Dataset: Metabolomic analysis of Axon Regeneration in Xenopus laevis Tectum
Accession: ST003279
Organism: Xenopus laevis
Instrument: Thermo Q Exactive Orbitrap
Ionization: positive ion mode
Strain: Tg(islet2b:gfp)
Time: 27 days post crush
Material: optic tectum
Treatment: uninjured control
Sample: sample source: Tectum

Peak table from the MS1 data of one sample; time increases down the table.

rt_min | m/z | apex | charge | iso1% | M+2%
2.09 | 334.286 | 2.1e5 | - | - | -
2.09 | 277.077 | 2.0e5 | - | - | -
2.09 | 652.409 | 2.0e5 | - | - | -
2.09 | 212.200 | 2.0e5 | - | - | -
2.09 | 479.094 | 2.0e5 | - | - | -
2.09 | 569.313 | 1.9e5 | - | - | -
2.09 | 136.112 | 1.9e5 | - | - | -
2.09 | 449.347 | 1.9e5 | - | - | -
2.09 | 340.393 | 1.8e5 | - | - | -
2.09 | 276.268 | 1.8e5 | - | - | -
2.09 | 391.192 | 1.8e5 | - | - | -
2.09 | 272.257 | 1.8e5 | - | - | -
2.09 | 830.500 | 1.8e5 | - | - | -
2.09 | 128.143 | 1.8e5 | - | - | -
2.09 | 159.112 | 1.7e5 | - | - | -
2.09 | 460.310 | 1.7e5 | - | - | -
2.09 | 511.084 | 1.7e5 | - | - | -
2.09 | 501.218 | 1.7e5 | - | - | -
2.09 | 526.430 | 1.7e5 | - | - | -
2.09 | 291.215 | 1.6e5 | - | - | -
2.09 | 181.169 | 1.6e5 | - | - | -
2.09 | 209.201 | 1.6e5 | - | - | -
2.09 | 508.580 | 1.6e5 | - | - | -
2.09 | 317.048 | 1.6e5 | - | - | -
2.09 | 176.143 | 1.5e5 | - | - | -
2.09 | 573.296 | 1.5e5 | - | - | -
2.09 | 350.166 | 1.5e5 | - | - | -
2.09 | 594.374 | 1.4e5 | - | - | -
2.09 | 556.440 | 1.4e5 | - | - | -
2.09 | 550.626 | 1.4e5 | - | - | -
2.09 | 97.040 | 1.3e5 | - | - | -
2.09 | 482.403 | 1.3e5 | - | - | -
2.09 | 91.054 | 1.3e5 | - | - | -
2.14 | 87.092 | 7.3e5 | - | - | -
2.14 | 285.327 | 1.7e5 | - | - | -
2.16 | 153.138 | 6.8e5 | - | - | -
2.16 | 132.102 | 4.9e5 | - | - | -
2.16 | 81.045 | 3.2e5 | - | - | -
2.16 | 208.117 | 3.0e5 | - | - | -
2.16 | 195.122 | 2.7e5 | - | - | -
2.16 | 133.076 | 1.9e5 | - | - | -
2.18 | 87.704 | 3.1e5 | - | - | -
2.18 | 87.703 | 1.7e5 | - | - | -
2.18 | 87.702 | 1.5e5 | - | - | -
2.18 | 87.705 | 1.5e5 | - | - | -
2.18 | 87.705 | 1.4e5 | - | - | -
2.23 | 105.110 | 1.2e6 | - | - | -
2.23 | 261.130 | 7.1e5 | - | - | -
2.23 | 273.166 | 6.9e5 | 1 | 19 | -
2.23 | 95.061 | 5.9e5 | - | - | -
2.23 | 75.100 | 3.7e5 | - | - | -
2.23 | 342.335 | 2.2e5 | - | - | -
2.25 | 333.333 | 1.4e6 | - | - | -
2.25 | 217.104 | 8.4e5 | - | - | -
2.25 | 87.092 | 5.6e5 | - | - | -
2.25 | 121.016 | 4.5e5 | - | - | -
2.25 | 553.312 | 3.5e5 | - | - | -
2.25 | 81.045 | 3.2e5 | - | - | -
2.25 | 136.061 | 3.1e5 | - | - | -
2.25 | 81.988 | 1.9e5 | - | - | -
2.25 | 428.335 | 1.6e5 | - | - | -
2.25 | 796.539 | 1.4e5 | - | - | -
2.35 | 698.422 | 8.4e5 | 1 | 40 | 23
2.35 | 393.208 | 8.0e5 | 1 | 18 | -
2.35 | 444.330 | 7.1e5 | 1 | 31 | -
2.35 | 182.190 | 6.6e5 | 1 | 12 | -
2.35 | 240.180 | 5.3e5 | 1 | 14 | -
2.35 | 316.211 | 4.9e5 | - | - | -
2.35 | 742.448 | 3.8e5 | 1 | 51 | 26
2.35 | 296.242 | 3.7e5 | 1 | 18 | -
2.35 | 250.200 | 2.8e5 | - | - | -
2.35 | 115.123 | 2.8e5 | - | - | -
2.35 | 752.513 | 2.8e5 | - | - | -
2.35 | 416.284 | 2.2e5 | - | - | -
2.35 | 625.390 | 2.1e5 | - | - | -
2.35 | 536.611 | 1.9e5 | - | - | -
2.35 | 97.076 | 1.7e5 | - | - | -
2.35 | 278.232 | 1.6e5 | - | - | -
2.35 | 405.052 | 1.6e5 | - | - | -
2.37 | 349.182 | 1.4e6 | 1 | 18 | -
2.37 | 488.356 | 1.4e6 | 1 | 24 | -
2.37 | 118.123 | 1.4e6 | - | - | -
2.37 | 337.145 | 1.3e6 | 1 | 20 | -
2.37 | 654.396 | 1.2e6 | 1 | 32 | 23
2.37 | 132.102 | 1.2e6 | - | - | -
2.37 | 522.317 | 1.2e6 | 1 | 30 | 25
2.37 | 312.289 | 1.2e6 | - | - | -
2.37 | 321.130 | 1.2e6 | 1 | 20 | -
2.37 | 476.305 | 1.1e6 | 1 | 16 | -
2.37 | 296.294 | 1.1e6 | 1 | 23 | -
2.37 | 409.182 | 1.1e6 | - | - | -
2.37 | 144.982 | 1.1e6 | - | - | -
2.37 | 553.312 | 1.1e6 | 1 | 25 | -
2.37 | 95.061 | 1.0e6 | - | - | -
2.37 | 328.232 | 1.0e6 | 1 | 17 | -
2.37 | 277.113 | 1.0e6 | 1 | 23 | -
2.37 | 597.338 | 9.8e5 | 1 | 34 | -
2.37 | 587.273 | 9.8e5 | 1 | 34 | 27
2.37 | 318.278 | 9.5e5 | 1 | 21 | -
2.37 | 631.299 | 9.1e5 | 1 | 39 | 34
